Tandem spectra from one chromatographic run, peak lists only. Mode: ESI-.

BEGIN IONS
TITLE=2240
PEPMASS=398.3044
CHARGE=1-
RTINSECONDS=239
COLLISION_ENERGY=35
106.0861 3
107.0263 3
116.0498 5
198.9618 4
298.1844 4
339.0660 4
352.2986 7
352.3655 5
372.8787 4
398.3045 100
END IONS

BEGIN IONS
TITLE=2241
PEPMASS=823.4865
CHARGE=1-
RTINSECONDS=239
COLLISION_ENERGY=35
100.9328 79
115.9199 64
158.9745 100
180.1108 49
196.8300 48
219.0053 45
303.1509 42
312.3700 38
464.6879 48
477.8016 52
573.8162 50
618.8713 51
634.0936 54
777.5321 57
END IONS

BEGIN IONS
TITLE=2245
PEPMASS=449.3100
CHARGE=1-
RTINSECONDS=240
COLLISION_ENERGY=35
73.9716 8
86.9535 7
100.0515 8
161.9790 8
169.8885 8
251.2720 9
264.1242 9
312.6766 8
337.3459 41
383.3509 100
END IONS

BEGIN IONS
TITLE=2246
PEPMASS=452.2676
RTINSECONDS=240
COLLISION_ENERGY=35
93.9149 25
114.9050 27
120.1143 23
135.8210 25
137.9212 28
209.8814 24
251.3031 26
287.9135 29
299.9566 23
338.3490 31
370.2033 26
370.3330 26
374.7904 28
384.3542 100
END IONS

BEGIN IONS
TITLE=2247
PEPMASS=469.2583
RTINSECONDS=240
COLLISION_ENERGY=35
148.0128 50
193.9659 49
236.7619 49
248.2299 49
248.8989 50
298.1296 49
304.0959 56
333.0710 100
389.9712 48
423.1221 82
END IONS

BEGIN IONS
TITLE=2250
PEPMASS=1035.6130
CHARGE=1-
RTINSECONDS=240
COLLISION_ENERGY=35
365.1597 4
528.3777 4
657.4359 7
822.5134 5
989.6065 100
END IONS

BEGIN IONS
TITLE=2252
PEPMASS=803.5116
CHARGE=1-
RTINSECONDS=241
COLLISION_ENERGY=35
98.9034 10
103.1258 11
112.9847 100
115.0996 14
129.9979 15
172.9845 16
205.2491 19
229.7753 19
236.2467 17
395.9980 24
422.9952 22
461.5196 23
668.2460 20
END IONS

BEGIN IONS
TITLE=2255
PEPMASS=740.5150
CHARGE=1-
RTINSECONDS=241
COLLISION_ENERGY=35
94.0048 5
109.0266 5
213.9638 10
437.7611 9
461.3920 11
465.3920 9
479.4024 10
594.4203 9
662.8926 11
677.5192 55
702.3981 9
704.5374 34
731.6270 10
740.5147 100
END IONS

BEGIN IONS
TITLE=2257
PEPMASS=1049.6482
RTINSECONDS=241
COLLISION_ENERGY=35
150.8387 12
205.8091 15
338.2825 14
482.8619 17
533.3535 18
605.3416 15
959.6176 37
979.2510 15
1003.6379 100
END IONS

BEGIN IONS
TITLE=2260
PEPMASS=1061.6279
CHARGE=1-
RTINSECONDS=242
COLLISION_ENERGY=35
554.2377 8
677.5195 8
683.4499 5
848.5290 5
1015.6219 100
END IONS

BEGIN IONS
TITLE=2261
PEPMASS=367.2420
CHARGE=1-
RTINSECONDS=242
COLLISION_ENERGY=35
65.0363 11
86.0917 14
95.9952 15
99.0053 14
116.0498 48
156.9978 15
183.0491 19
199.0445 35
207.1685 12
220.8383 12
224.0758 51
268.1515 13
296.0971 47
324.0915 100
END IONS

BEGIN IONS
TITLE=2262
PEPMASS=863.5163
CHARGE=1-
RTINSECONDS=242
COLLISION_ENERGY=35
100.9329 71
109.0987 10
115.9198 32
158.9744 100
332.2693 14
594.4839 15
END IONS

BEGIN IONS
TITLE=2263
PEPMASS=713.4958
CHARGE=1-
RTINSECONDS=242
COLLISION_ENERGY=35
116.0718 7
168.1144 6
186.1248 5
411.2624 7
434.3761 31
452.3868 36
482.3978 11
677.5243 100
713.5015 65
END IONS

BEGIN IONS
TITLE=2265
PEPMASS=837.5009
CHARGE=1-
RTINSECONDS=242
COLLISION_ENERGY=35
100.9329 64
115.9200 56
158.9745 100
END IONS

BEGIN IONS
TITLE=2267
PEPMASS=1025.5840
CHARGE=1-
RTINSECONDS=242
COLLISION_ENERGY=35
106.9359 4
127.1271 5
149.9981 6
162.1336 6
340.1618 8
354.8482 7
507.7244 8
555.6047 8
691.6877 8
919.6271 8
989.6083 100
END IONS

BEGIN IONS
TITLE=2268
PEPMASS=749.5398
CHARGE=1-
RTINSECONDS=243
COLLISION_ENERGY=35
133.9495 22
263.2655 26
305.9294 31
405.0339 30
616.4600 45
706.5460 100
END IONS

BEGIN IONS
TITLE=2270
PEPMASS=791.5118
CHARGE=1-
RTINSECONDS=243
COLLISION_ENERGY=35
112.9848 100
677.5195 8
791.5119 4
END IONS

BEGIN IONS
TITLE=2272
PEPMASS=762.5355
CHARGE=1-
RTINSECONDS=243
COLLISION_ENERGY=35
168.1131 7
186.1228 5
282.2781 5
351.2995 5
411.2582 6
434.3724 28
452.3831 26
482.3935 15
677.5186 100
END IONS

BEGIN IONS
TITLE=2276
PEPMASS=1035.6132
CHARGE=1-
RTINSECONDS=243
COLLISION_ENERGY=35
554.2388 6
657.4343 7
697.3318 5
822.5170 6
989.6068 100
END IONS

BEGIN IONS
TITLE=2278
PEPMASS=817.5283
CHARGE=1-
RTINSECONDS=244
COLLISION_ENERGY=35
96.9594 5
112.9848 100
139.0061 26
139.0113 4
144.0926 5
464.9522 7
703.5355 16
804.0651 7
END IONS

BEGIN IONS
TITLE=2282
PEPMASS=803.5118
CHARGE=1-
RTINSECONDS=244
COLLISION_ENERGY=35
112.9849 100
134.0454 52
329.9968 68
504.4969 63
738.6429 79
END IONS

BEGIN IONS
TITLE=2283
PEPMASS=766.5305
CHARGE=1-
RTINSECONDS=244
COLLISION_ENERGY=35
95.1057 10
122.9622 12
138.9014 12
170.1599 15
179.9847 17
325.1758 17
405.4258 17
478.3997 30
678.5195 24
703.5379 49
766.5308 100
END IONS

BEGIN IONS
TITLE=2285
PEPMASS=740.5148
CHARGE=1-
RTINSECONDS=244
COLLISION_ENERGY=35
168.1128 5
411.2584 5
412.2612 5
460.3881 9
461.3914 27
478.3980 10
479.4017 30
508.4090 4
509.4121 7
677.5183 10
704.5374 100
740.5139 79
END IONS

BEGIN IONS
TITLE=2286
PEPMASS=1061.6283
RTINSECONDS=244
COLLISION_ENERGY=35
162.0549 5
236.8926 5
356.1382 6
365.1595 7
383.3511 7
531.1278 6
551.5531 5
554.2437 6
587.8065 6
677.5187 20
683.4493 7
774.9402 5
848.5323 7
1015.6232 100
END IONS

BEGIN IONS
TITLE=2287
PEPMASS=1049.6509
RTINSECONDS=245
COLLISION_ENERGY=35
101.8524 31
102.8524 33
336.2978 61
361.0765 57
376.6983 62
596.7197 65
717.0473 60
795.7095 56
922.9339 63
1003.6259 100
END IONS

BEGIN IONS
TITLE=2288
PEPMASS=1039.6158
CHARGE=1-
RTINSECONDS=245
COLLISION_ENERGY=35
263.8657 34
276.9777 38
390.3578 44
426.9367 35
553.6570 35
574.0015 36
1003.6418 100
END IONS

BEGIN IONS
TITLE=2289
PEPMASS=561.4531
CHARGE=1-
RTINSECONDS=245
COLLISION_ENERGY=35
96.9593 6
97.0242 1
112.9851 1
148.0394 2
237.7312 1
257.1727 1
442.1117 1
515.3613 2
543.4769 1
561.4529 100
END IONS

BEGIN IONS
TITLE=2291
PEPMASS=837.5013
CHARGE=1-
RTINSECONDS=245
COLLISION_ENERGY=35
100.9329 61
115.9199 51
158.9745 100
END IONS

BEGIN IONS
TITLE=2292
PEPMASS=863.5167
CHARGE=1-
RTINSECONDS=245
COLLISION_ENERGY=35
100.9329 77
115.9200 43
158.9745 100
END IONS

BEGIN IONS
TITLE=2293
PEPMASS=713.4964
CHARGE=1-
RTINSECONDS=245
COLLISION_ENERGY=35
130.0873 7
168.1144 5
186.1249 6
282.2806 5
351.3021 5
411.2618 9
434.3759 37
452.3865 42
482.3975 12
677.5241 100
713.5011 60
END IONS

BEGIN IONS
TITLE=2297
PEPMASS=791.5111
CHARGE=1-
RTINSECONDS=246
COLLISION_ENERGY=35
112.9848 100
677.5191 11
703.5361 4
END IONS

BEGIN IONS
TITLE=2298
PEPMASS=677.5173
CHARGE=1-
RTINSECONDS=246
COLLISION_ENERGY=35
135.9469 20
140.1233 22
157.0287 20
168.1136 25
170.8325 20
421.3221 20
434.3734 56
452.3832 52
497.5186 20
677.5203 100
END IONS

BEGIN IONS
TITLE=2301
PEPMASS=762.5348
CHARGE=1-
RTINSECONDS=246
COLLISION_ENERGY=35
130.0866 4
186.1237 6
411.2589 5
434.3722 29
452.3830 24
482.3938 17
677.5189 100
716.5337 5
END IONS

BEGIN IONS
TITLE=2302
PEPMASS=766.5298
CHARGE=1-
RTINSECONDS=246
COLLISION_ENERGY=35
143.9186 7
263.2566 8
331.2622 10
434.3722 21
452.3836 31
482.3940 10
677.5193 100
704.5389 23
END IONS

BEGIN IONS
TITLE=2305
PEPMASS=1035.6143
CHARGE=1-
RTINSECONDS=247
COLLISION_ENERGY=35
109.1488 7
114.9293 8
131.0037 8
133.0490 9
228.7482 10
303.2411 12
328.9589 11
450.4485 11
470.5209 13
567.2919 13
989.6081 100
END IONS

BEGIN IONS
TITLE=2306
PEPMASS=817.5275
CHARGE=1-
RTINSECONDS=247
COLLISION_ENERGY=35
112.9848 100
139.0061 10
478.3985 5
703.5350 15
END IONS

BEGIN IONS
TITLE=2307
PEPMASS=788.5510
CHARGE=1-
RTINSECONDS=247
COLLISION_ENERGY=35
168.1130 7
298.2477 4
411.2589 8
460.3882 32
478.3989 34
508.4094 17
703.5342 100
END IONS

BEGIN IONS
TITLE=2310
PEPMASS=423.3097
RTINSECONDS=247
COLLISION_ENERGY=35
92.9039 77
108.1345 77
109.0290 100
114.0007 73
241.7859 79
271.8815 71
385.7549 73
391.1384 78
400.8154 75
END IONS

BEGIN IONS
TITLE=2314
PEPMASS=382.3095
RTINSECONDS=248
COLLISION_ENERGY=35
63.0828 3
75.9268 3
119.9947 3
157.0526 8
192.0364 3
257.7552 3
382.3097 100
END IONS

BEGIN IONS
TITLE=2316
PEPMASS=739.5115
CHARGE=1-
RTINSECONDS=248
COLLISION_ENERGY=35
168.1131 6
186.1235 5
377.3151 4
411.2588 7
460.3884 37
478.3989 36
508.4092 13
703.5346 100
739.5114 59
END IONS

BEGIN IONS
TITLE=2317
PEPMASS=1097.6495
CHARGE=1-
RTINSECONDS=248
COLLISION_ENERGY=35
107.1099 16
144.9975 20
217.9265 30
234.1994 22
267.2974 24
332.3607 27
463.3817 29
826.7960 30
874.4022 27
1007.6132 41
1051.6432 100
END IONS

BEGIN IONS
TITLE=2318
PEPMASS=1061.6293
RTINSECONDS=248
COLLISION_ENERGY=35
108.9676 5
114.9857 5
144.9637 7
206.1221 7
677.5204 11
1015.6231 100
END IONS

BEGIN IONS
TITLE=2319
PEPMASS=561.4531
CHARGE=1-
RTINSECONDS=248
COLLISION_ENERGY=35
96.9594 3
102.1113 2
146.8197 2
199.1373 2
279.7450 2
407.0028 2
561.4523 100
END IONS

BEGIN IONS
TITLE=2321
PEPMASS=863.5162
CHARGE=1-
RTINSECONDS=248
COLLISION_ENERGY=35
100.9329 60
115.9199 52
158.9745 100
END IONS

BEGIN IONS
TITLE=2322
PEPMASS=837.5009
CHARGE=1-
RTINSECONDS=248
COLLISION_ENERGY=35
100.9329 68
115.9199 31
158.9744 100
599.6197 5
647.4204 4
703.5309 5
END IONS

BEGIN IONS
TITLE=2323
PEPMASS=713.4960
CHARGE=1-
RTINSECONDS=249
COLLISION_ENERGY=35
130.0875 7
168.1145 7
186.1248 7
351.3025 5
411.2623 6
434.3761 43
452.3868 46
482.3979 11
677.5245 100
713.5015 67
END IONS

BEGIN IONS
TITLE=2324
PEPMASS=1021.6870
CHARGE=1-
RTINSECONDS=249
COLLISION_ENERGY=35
212.1036 4
253.1566 4
384.1989 4
438.3684 4
451.2287 12
495.2427 41
869.6210 8
887.6297 66
913.6492 10
931.6556 100
975.6817 40
END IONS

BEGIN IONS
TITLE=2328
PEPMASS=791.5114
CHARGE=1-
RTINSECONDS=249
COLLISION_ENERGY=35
112.9848 100
146.9884 9
282.9988 11
333.0985 11
351.3028 13
674.8989 12
677.5198 17
703.5341 23
END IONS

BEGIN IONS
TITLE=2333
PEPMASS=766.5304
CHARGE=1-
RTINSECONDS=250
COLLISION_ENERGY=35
86.1108 4
92.1171 4
124.8812 7
143.0136 10
155.8607 7
253.7212 9
285.3506 8
443.3470 9
460.3885 26
478.3989 22
591.3819 12
703.5358 64
720.3124 11
766.5317 100
END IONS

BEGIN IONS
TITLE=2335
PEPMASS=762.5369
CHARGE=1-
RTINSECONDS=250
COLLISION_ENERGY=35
151.9259 13
185.8957 16
213.1780 13
218.8401 15
248.2730 14
327.1694 15
355.8900 18
434.3733 35
452.3832 41
453.5227 19
541.7466 16
639.2511 19
677.5179 100
716.5388 28
END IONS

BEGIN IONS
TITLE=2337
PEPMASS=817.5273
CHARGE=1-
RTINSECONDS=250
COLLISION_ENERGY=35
112.9848 100
460.3884 5
703.5347 11
817.5261 6
END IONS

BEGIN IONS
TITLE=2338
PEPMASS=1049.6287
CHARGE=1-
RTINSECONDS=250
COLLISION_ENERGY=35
554.2382 4
671.4517 5
836.5261 5
1003.6226 100
END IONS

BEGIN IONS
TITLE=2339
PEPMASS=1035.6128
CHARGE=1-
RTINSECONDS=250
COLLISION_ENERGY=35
554.2380 5
657.4354 6
697.3322 4
822.5140 6
989.6065 100
END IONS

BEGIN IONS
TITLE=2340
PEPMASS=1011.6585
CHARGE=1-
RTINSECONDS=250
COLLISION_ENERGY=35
368.1905 9
391.9940 7
399.2344 9
451.2290 10
468.2540 10
472.3174 7
495.2427 43
520.1824 8
869.6130 9
887.6287 75
913.6425 7
931.6557 100
975.6802 57
1011.6599 10
END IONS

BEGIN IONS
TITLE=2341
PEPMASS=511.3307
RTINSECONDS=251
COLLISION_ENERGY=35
102.9561 9
132.0448 7
196.1482 4
225.9979 4
238.9297 5
239.9228 4
310.1364 4
313.3694 4
315.0621 6
333.0713 21
394.2723 8
465.1684 20
511.3309 100
END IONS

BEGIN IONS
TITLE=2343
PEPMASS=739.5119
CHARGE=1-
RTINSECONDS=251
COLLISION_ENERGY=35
130.0862 5
168.1128 7
186.1232 6
308.2935 4
377.3148 4
411.2585 10
460.3882 38
478.3987 43
508.4091 12
703.5344 100
739.5114 61
END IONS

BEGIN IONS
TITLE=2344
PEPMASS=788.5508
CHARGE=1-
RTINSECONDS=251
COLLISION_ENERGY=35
168.1133 7
411.2568 5
460.3883 26
478.3986 30
508.4087 19
571.6388 4
703.5344 100
703.6071 4
END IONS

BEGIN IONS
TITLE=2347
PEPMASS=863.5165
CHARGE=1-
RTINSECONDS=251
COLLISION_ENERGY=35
100.9329 62
115.9199 54
158.9745 100
END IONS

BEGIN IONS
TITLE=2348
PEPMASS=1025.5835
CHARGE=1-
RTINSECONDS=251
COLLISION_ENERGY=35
528.3761 5
554.2397 4
657.4357 5
697.3339 6
822.5183 5
989.6065 100
1025.5796 6
END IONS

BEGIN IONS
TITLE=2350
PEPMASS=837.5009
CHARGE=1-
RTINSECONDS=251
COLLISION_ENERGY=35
100.9329 66
115.9199 34
158.9745 100
159.8198 16
166.9553 17
192.8577 15
369.9304 18
379.4147 18
410.1373 19
524.2335 21
533.7457 19
592.8730 21
END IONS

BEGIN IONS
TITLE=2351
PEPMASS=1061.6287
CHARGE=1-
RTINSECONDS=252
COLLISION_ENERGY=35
365.1599 4
554.2379 6
1015.6229 100
END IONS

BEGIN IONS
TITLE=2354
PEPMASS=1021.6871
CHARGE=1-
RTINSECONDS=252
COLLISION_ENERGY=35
368.1903 9
391.9894 6
451.2319 7
473.1807 6
495.2423 15
496.2465 21
502.9841 7
604.4321 6
784.3354 6
870.6240 9
887.6208 8
888.6321 55
932.6577 100
976.6838 35
END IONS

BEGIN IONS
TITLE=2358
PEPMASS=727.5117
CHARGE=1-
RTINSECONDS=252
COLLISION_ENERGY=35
130.0873 10
168.1144 7
186.1247 4
282.2808 6
425.2782 7
434.3759 47
452.3867 44
482.3977 13
691.5401 100
727.5168 71
END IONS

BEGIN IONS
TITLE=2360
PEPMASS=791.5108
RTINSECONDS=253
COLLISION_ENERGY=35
102.9360 58
145.0345 68
160.0212 79
175.9231 79
188.8338 87
196.0308 84
202.9420 90
220.7704 90
298.3433 100
326.1894 96
443.2161 94
END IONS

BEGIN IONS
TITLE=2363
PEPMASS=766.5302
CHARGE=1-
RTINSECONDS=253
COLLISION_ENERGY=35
109.9026 17
121.8854 19
122.8402 22
124.0492 18
124.1410 19
156.1841 19
211.0348 23
326.2307 27
408.7856 25
694.1651 26
703.5336 64
720.3775 27
730.5559 40
766.5310 100
END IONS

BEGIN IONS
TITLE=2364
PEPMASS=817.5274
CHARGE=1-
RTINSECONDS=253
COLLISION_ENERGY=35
112.9848 100
152.1769 7
218.0437 7
274.0774 7
305.8681 8
336.2542 7
382.1764 8
417.3592 8
440.0580 7
457.1294 8
460.3889 8
579.0269 8
703.5368 23
814.0289 9
END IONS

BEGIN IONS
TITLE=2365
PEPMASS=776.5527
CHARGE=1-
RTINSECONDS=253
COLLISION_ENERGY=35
130.0864 10
168.1130 8
199.1801 4
425.2747 7
432.9682 4
434.3730 39
452.3835 44
482.3943 24
486.4027 5
487.4073 8
505.4172 8
691.5346 100
730.5533 24
END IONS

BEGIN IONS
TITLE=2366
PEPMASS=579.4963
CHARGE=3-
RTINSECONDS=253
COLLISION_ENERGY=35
173.4059 82
237.6242 6
281.2475 8
297.2415 24
299.2570 10
331.4825 7
397.8756 7
579.4962 100
619.3921 7
1154.2566 7
1186.8800 7
1248.7441 8
1265.0804 7
1276.5603 8
END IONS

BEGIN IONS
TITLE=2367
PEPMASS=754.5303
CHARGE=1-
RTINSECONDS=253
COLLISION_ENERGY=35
94.1163 7
251.7181 10
434.3723 20
436.0447 12
452.3830 22
665.6259 13
667.2721 12
691.5345 61
718.5533 19
754.5300 100
END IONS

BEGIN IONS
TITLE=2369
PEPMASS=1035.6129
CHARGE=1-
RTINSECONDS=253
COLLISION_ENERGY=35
990.6096 100
END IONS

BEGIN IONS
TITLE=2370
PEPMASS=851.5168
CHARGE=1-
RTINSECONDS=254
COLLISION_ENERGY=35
100.9329 72
115.9199 36
158.9745 100
END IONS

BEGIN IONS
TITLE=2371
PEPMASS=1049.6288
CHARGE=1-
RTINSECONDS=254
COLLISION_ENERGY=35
554.2368 4
671.4490 4
959.6201 4
1003.6226 100
END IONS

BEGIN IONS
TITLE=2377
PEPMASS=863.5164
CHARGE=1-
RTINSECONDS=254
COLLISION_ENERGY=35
100.9329 68
115.9199 40
135.1220 5
143.0220 5
148.1339 4
158.9745 100
162.0672 4
192.7803 5
261.1522 6
384.0234 5
539.5460 6
841.5939 7
END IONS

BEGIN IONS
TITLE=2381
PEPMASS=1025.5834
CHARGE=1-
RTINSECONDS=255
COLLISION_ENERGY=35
453.3450 4
528.3813 4
554.2382 9
657.4329 6
822.5102 7
860.5513 5
989.6052 100
1025.5817 8
END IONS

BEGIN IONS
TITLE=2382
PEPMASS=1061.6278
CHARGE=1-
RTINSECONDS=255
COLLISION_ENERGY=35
365.1592 4
554.3958 4
683.4503 5
697.3307 4
848.5273 9
1015.6219 100
END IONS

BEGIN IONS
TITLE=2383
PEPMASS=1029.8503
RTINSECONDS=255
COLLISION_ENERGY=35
106.0738 21
109.1154 22
112.8430 21
128.9410 24
152.8145 30
288.0113 31
537.1772 35
571.9468 35
592.5844 32
691.5339 100
699.4203 34
717.5468 48
922.5251 35
991.6226 69
END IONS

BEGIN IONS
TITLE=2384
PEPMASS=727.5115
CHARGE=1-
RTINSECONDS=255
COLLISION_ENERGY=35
130.0875 13
168.1144 9
186.1250 8
282.2808 7
351.3025 5
425.2781 8
434.3762 44
436.3831 6
452.3870 46
453.3896 5
454.3934 5
482.3980 14
691.5402 100
693.5464 32
END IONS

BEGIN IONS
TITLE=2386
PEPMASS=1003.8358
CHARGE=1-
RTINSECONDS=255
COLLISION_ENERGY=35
100.8550 5
130.0862 8
152.1644 7
168.1131 12
186.1232 6
265.0167 7
434.3720 23
452.3836 27
482.3935 11
691.5349 100
885.6174 9
END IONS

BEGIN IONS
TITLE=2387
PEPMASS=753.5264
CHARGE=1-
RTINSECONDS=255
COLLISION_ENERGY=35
130.0862 8
168.1131 6
186.1233 6
377.3156 4
425.2750 5
460.3881 43
478.3987 41
508.4091 12
717.5500 100
753.5265 75
END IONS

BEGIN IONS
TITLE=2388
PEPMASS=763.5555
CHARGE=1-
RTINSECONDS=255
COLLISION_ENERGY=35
130.0863 6
168.1131 6
426.2769 4
460.3885 12
461.3914 22
478.3987 13
479.4018 20
508.4097 7
509.4121 12
718.5532 100
END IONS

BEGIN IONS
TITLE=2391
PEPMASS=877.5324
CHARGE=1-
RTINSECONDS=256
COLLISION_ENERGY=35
100.9328 77
115.9198 69
122.8585 5
158.9743 100
182.8458 5
233.2166 5
446.5105 8
451.0803 6
453.4452 6
487.1248 7
545.3649 7
673.5464 6
699.8289 6
709.4693 6
END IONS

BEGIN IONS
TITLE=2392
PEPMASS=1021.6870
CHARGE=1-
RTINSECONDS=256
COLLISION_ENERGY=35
368.1906 8
376.3816 6
451.2285 8
468.2545 11
470.1608 7
482.4096 7
495.2421 46
628.4468 7
632.3134 10
664.6372 7
869.6174 16
887.6296 58
931.6563 100
975.6811 35
END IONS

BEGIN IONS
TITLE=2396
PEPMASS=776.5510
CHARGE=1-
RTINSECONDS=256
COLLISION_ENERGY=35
130.0863 7
168.1130 6
186.1233 6
425.2735 7
434.3726 36
452.3831 37
482.3938 22
691.5344 100
730.5528 8
END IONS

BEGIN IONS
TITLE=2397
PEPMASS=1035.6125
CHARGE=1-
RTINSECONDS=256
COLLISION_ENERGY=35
990.6097 100
END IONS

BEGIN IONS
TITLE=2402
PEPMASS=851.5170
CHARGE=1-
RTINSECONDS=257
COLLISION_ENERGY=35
100.9329 82
115.9199 45
158.9745 100
END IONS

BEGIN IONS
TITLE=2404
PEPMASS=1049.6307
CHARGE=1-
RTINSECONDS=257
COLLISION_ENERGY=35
141.1142 4
145.8091 4
157.0839 4
222.2635 5
323.9391 5
554.2380 7
804.8403 6
1003.6226 100
END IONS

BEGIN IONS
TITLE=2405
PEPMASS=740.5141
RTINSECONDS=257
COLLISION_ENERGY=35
130.0866 10
435.3757 10
436.3788 16
453.3867 15
454.3882 14
455.3919 7
460.3906 7
461.3916 19
479.4025 22
484.3990 10
692.5373 8
694.5438 100
704.5373 57
740.5159 38
END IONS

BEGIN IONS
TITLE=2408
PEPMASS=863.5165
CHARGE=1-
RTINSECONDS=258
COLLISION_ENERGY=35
100.9329 100
114.1405 9
115.9200 53
121.9658 11
144.9229 16
158.9743 89
330.9443 15
332.0240 14
360.6614 15
373.2691 14
376.1264 15
781.3518 16
END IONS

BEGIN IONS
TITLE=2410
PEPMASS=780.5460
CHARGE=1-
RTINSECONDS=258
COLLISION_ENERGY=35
131.1675 5
147.1478 5
184.9639 7
254.0847 7
343.2191 7
374.9205 6
382.1304 8
394.8294 9
460.3875 14
478.3996 15
646.4337 7
699.4689 8
717.5504 61
780.5447 100
END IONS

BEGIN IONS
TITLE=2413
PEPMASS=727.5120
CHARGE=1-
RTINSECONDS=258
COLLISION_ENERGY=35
130.0874 11
168.1143 8
186.1249 7
199.1819 4
282.2805 5
351.3020 5
425.2780 7
434.3760 44
452.3867 43
482.3975 16
691.5400 100
727.5170 67
END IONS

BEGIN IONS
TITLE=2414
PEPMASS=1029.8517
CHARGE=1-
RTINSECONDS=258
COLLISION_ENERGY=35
118.9041 62
145.1819 58
183.0768 62
352.4318 76
413.7401 84
435.5003 84
446.9369 71
470.8631 89
498.5872 75
551.1947 81
579.7009 73
645.1367 85
717.5512 100
854.8657 78
END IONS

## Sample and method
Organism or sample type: Homo sapiens
Instrument: Obitrap ID-X Tribrid
Sample: clinical group: deceased body donor; material: tibial bone; method: HILIC, negative ESI, metabolomics; decomposition stage: Skeletonised; time: 834 days post-mortem
Title: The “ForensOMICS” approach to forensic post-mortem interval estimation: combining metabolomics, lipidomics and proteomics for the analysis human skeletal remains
